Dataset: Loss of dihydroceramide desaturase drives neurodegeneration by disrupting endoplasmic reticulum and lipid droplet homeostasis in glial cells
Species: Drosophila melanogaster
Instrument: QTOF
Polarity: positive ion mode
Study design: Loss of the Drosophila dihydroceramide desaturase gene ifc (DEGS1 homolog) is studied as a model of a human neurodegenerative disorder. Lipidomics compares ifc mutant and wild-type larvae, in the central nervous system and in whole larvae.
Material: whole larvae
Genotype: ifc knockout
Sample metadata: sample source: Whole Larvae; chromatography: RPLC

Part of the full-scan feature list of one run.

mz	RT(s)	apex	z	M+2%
620.559	1146	1.6e3	-	-
600.520	1149	2.0e3	1	-
605.476	1151	1.8e3	-	-
816.647	1152	2.9e3	-	-
623.619	1153	2.0e3	-	-
606.521	1153	1.9e3	-	-
817.650	1153	1.5e3	-	-
624.634	1153	1.5e3	-	-
652.671	1154	8.4e3	1	11
587.548	1154	6.9e3	-	-
81.913	1154	1.5e3	-	-
655.673	1154	1.3e3	-	-
732.585	1155	1.5e3	-	-
603.522	1155	1.6e3	1	-
588.552	1156	2.6e3	-	-
733.591	1156	1.5e3	-	-
696.614	1157	2.3e3	-	-
710.629	1159	3.3e3	1	-
597.601	1159	1.9e3	-	-
596.597	1161	4.2e3	-	-
657.506	1163	4.4e3	-	-
736.645	1163	1.3e3	-	-
652.551	1164	6.1e3	1	15
673.480	1164	3.4e3	1	-
658.510	1164	2.4e3	1	-
90.977	1166	2.8e3	-	-
607.470	1167	1.8e3	-	-
592.499	1167	1.7e3	-	-
591.496	1169	4.1e3	-	-
774.600	1169	3.1e3	1	-
666.639	1169	1.2e3	-	-
577.519	1172	2.6e3	1	-
696.650	1173	2.0e3	1	-
339.290	1173	1.7e3	-	-
685.496	1173	1.5e3	-	-
313.274	1174	1.5e3	-	-
687.201	1175	2.1e3	-	-
660.504	1178	3.2e3	1	-
638.573	1178	5.6e3	1	-
659.500	1179	5.4e3	-	-
